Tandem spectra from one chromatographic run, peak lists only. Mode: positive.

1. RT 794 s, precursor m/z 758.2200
0-15%: m/z 197.0812 221.0910 240.0948 285.0046 286.1996 344.9778 356.0827 357.0761 360.0312 369.1208 373.0717 416.0398 417.0309 418.9962 503.1018 505.0927
15-100%: m/z 149.0455 167.0546 225.0456 239.0937 281.0505 299.0583 300.0581 341.0091 355.0660 359.0271 415.0347 429.0901

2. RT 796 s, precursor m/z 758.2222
0-15%: m/z 149.0440 226.0450 240.0907 285.0131 301.0555 303.0182 341.0211 344.9757 356.0682 357.0686 361.0237 416.0331 430.0903 431.0846 504.0952 758.2239
15-100%: m/z 167.0530 225.0420 239.0988 281.0527 299.0609 300.0611 355.0703 359.0268 360.0319 415.0352 429.0872 503.1009

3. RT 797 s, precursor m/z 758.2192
0-15%: m/z 149.0457 221.0832 240.0962 285.0115 295.1063 341.0189 344.9778 356.0700 357.0680 361.0241 416.0370 430.0947 431.0849 504.1118 505.1030
15-100%: m/z 167.0541 225.0419 239.0945 281.0508 299.0607 300.0625 301.0573 355.0700 359.0283 360.0287 415.0341 429.0888 503.1076

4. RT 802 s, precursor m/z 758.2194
0-15%: m/z 149.0450 221.0848 240.0941 282.0515 285.0106 301.0600 341.0173 344.9753 356.0696 360.0283 361.0257 416.0379 417.0345 430.0893 431.0871 504.1100 505.1073
15-100%: m/z 167.0549 225.0429 239.0949 281.0516 299.0616 300.0632 355.0692 359.0285 415.0370 429.0886 503.1079

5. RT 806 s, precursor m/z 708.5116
0-15%: m/z 160.0357 240.1774 267.1260 310.1825 336.0547 364.1798 389.2957 393.2201 440.2090 445.0507 533.2084 597.2808 607.3324 609.3921 651.3344 665.4655 705.5162 706.4507 706.5095
15-100%: m/z 439.2083 495.2640 496.2733 551.3254 552.3324 607.3915 608.3978 663.4522 664.4543

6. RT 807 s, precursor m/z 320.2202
0-15%: m/z 95.0862 98.0588 121.0999 122.0578 128.1091 141.0691 148.0814 150.0876 152.1138 164.0674 166.0777 167.0509 176.0664 176.1045 194.0810 196.0755 204.0913 206.1161 218.1165 239.1725 247.0729 318.2192
15-100%: m/z 138.0554 140.0731 166.0504 178.0839 184.0604 320.2179

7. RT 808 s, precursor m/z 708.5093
0-15%: m/z 125.0358 193.0825 202.9717 213.0445 237.1033 289.2197 291.2279 357.0688 392.0871 497.2622 553.3631 569.3463 577.2242 609.4006 665.4705 688.4524 693.0914 708.5081
15-100%: m/z 364.1876 439.2070 495.2623 496.2681 551.3239 552.3308 607.3914 608.3958 663.4521 664.4607

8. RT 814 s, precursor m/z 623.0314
0-15%: m/z 113.0970 124.0847 204.9781 233.1030 245.9372 287.9489 289.9380 290.9188 292.9206 308.0561 311.9411 331.9468 352.9361 413.9852 416.9755 478.9965 541.0054 620.3598
15-100%: m/z 269.9408 353.9530 393.9706 415.9695 455.9852 475.9960 477.9906 540.0056 558.0165 623.0323

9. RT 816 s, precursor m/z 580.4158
0-15%: m/z 124.0842 173.0775 173.1327 221.0458 233.1485 235.1275 245.1124 277.1756 282.2808 308.2884 313.2833 314.1898 324.2963 373.1307 375.2037 380.2469 391.2359 399.1772 502.3844 525.3048 525.3773 546.1742 562.4147 563.3790 577.1992 578.3237
15-100%: m/z 299.1938 580.4139

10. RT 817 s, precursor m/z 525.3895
0-15%: m/z 137.0559 151.1689 174.9960 179.1759 184.0893 191.1113 195.0997 205.9856 217.1087 239.1521 266.9839 275.0735 299.0132 319.0828 340.1465 379.1273 385.1360 387.1631 391.1929 423.2030 433.3672 482.0389 522.6034 523.6035
15-100%: m/z 271.1586 299.1958 300.2004 525.3842

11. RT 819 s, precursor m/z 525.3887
0-15%: m/z 162.0516 189.1101 224.0393 224.1015 230.0780 246.0465 251.1197 257.0284 260.0992 295.2280 299.1511 304.1445 349.2340 373.1160 376.2197 387.1202 387.1642 408.1109 431.2724 436.2407 469.2304 522.6071 523.2802 523.5862 525.3943
15-100%: m/z 271.1720 299.1981 300.2029

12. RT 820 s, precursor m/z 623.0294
0-15%: m/z 185.9854 204.9726 209.9771 247.2029 247.9335 274.9368 285.9410 286.9320 289.9362 289.9630 310.9353 353.9555 373.9676 393.9707 413.9772 415.9700 439.2536 457.9879 541.0085 602.0186 621.3621
15-100%: m/z 331.9498 455.9891 475.9982 477.9889 540.0042 558.0323 623.0300

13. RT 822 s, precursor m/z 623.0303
0-15%: m/z 132.9922 245.0867 291.9362 331.9539 351.9482 353.9423 373.9638 391.9728 395.9545 411.9784 415.9728 433.9906 455.9869 456.0574 478.9753 541.0220 542.0135 559.0365 601.9769
15-100%: m/z 274.9338 393.9708 413.9721 414.9648 475.9958 477.9883 540.0025 558.0170 623.0289

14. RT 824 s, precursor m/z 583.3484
0-15%: m/z 99.0788 159.0728 175.0296 217.9934 235.1106 237.1522 243.0359 266.1703 281.2982 301.1795 307.2014 311.1384 333.1894 340.2511 352.2144 381.1507 405.0934 517.3553 526.3994 527.4440 567.4924 580.4200 581.3392 581.4121
15-100%: m/z 271.1628 299.1971 300.1933 525.3932

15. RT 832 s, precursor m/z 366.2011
0-15%: m/z 137.1082 168.1026 169.0640 231.1352 241.1202 253.1125 253.1502 287.1255 291.1219 306.1703 307.1471 321.1505 324.2303 325.1248
15-100%: m/z 366.2007

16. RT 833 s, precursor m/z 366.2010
0-15%: m/z 150.1235 152.9605 169.0560 197.0266 201.0170 206.0758 219.1051 220.0595 223.0707 226.1563 231.1071 233.0921 236.1039 237.1155 251.1386 254.0811 255.1389 261.0307 295.0341 306.1360 308.1648 317.3264 336.2239 364.1927
15-100%: m/z 366.2018

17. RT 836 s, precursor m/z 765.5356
0-15%: m/z 102.1273 164.0867 188.0575 199.0872 225.0550 237.1048 251.0278 252.0999 262.0025 299.9922 300.0674 301.0690 325.0557 349.0734 364.1900 367.2094 369.1408 380.0856 392.2100 403.2667 457.1523 561.4081 567.1739 589.0923 613.3013 763.1986
15-100%: m/z 366.1985 765.5425

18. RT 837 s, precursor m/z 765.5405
0-15%: m/z 101.0663 123.0896 173.1390 197.0811 243.0200 259.1192 283.0496 299.0199 299.0690 301.0647 331.0868 346.0764 359.0751 360.0371 393.2241 413.0009 428.1029 431.1169 573.0092 613.0637 639.2990 673.5667 677.4875 707.3442 728.9888 763.5018
15-100%: m/z 366.1998 765.5418

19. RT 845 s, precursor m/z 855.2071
0-15%: m/z 110.0691 158.9662 164.9903 167.0516 223.0621 224.0588 239.0988 251.0303 253.0352 285.0138 297.0842 304.0222 313.0181 355.0637 357.0689 357.9662 358.0596 359.0214 363.0278 373.0996 415.0208 757.5190 851.5192 852.5751 853.6011
15-100%: m/z 226.9517 387.0076 855.1998

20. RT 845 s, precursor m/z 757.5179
0-15%: m/z 117.0979 118.0987 149.0457 186.1194 197.0213 197.0817 216.9258 233.1787 299.0602 352.8937 357.9568 359.0230 360.0146 362.9255 366.1972 371.1643 415.0544 420.8882 430.9049 436.2461 504.1007 505.1043 582.1706 583.0302 691.4933 755.0567
15-100%: m/z 226.9495 757.5100

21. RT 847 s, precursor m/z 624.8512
0-15%: m/z 158.9637 216.9207 218.9164 393.9698 455.9944 475.9959 477.9977 540.0094
15-100%: m/z 226.9523 622.0280 623.0308

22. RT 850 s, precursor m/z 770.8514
0-15%: m/z 158.9633 227.9543 294.9371 430.9141
15-100%: m/z 226.9510 362.9244

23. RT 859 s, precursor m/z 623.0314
0-15%: m/z 267.9402 269.9351 270.0010 274.9279 288.9317 289.9413 290.9225 291.9411 331.9559 333.9389 351.9606 353.9633 354.9406 374.9633 413.9770 416.9648 457.9712 478.9770 541.0111 559.0177
15-100%: m/z 393.9684 415.9662 455.9897 475.9912 477.9911 540.0049 558.0147 623.0306

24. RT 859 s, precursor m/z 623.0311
0-15%: m/z 125.9863 247.9304 248.9810 274.9305 287.9506 289.9404 291.9347 331.9556 333.9568 354.9411 373.9684 391.9749 395.9740 415.9713 416.9471 457.9773 475.9969 478.9956 541.0137 559.0194
15-100%: m/z 351.9591 393.9713 413.9757 455.9806 477.9893 540.0055 558.0167 623.0327

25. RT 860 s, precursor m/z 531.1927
0-15%: m/z 314.0085 315.9945 316.9950 334.0067 350.0285 351.0204 385.0836 386.0668 399.0747 443.0851 445.0938 468.1553 469.1374 469.1583 496.1620 514.1828 515.1853 531.1922
15-100%: m/z 314.9950 332.0190 333.0049 397.0821 398.0765 415.0955 416.0976 417.0929 495.1692 513.1736

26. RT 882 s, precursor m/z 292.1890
0-15%: m/z 95.0844 96.0862 98.0575 108.0906 112.0774 121.0966 125.0672 125.1071 129.1003 154.1631 158.0643 158.1185 166.0876 167.0535 167.9863 168.0794 170.9160 185.0678 213.9229 238.9756 246.9765 247.1394 248.1366 249.1519 285.0716
15-100%: m/z 138.0535 166.0501 184.0610

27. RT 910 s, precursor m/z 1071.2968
0-15%: m/z 97.0293 98.9842 120.0766 127.0354 145.0522 225.0176 244.0317 261.0386 301.1057 406.0803 423.0989 515.2992 567.1288 568.1221 568.1586 622.0117 628.5256 658.5458 729.1836 771.6099 776.2713 785.3770 839.0416 849.9208 895.4675 911.3527
15-100%: m/z 243.0252 405.0771

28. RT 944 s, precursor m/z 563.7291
0-15%: m/z 128.0749 144.0634 173.0937 192.1112 211.1065 254.0979 257.1131 258.1198 301.1358 302.1439 321.1375 329.1403 353.6602 380.1575 409.6738 435.0727 464.1996 478.9080 488.2147
15-100%: m/z 126.0560 138.0549 168.0630 186.0731 191.1022 204.0921 276.1093 320.1452 463.2048

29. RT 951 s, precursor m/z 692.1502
0-15%: m/z 201.0834 208.0822 231.1223 236.0767 280.0309 323.1333 350.1447 414.9386 444.1403 510.6959 521.1870 539.2650 542.0629 542.1724 568.2679 571.7201 572.0089 574.2067 576.8856 605.0962 614.2959 655.2615 674.0748 677.3198
15-100%: m/z 136.0634 152.0566 254.0870 622.0324

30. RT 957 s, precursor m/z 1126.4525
0-15%: m/z 276.0749 298.0934 321.1472 329.1343 427.1878 465.2025 616.7881 622.0336 623.0258 650.2791 653.4490 666.2739 730.1023 745.1713 756.0203 765.5579 788.1786 818.7847 827.1163 833.3518 852.3481
15-100%: m/z 320.1442 463.2032 464.2076 648.2751 649.2816 851.3464 1126.4467

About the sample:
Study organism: Colostethus panamansis
Instrument: maXis
Sample: extract: ethyl acetate; setting: dorsal skin; medium: R2A broth
Data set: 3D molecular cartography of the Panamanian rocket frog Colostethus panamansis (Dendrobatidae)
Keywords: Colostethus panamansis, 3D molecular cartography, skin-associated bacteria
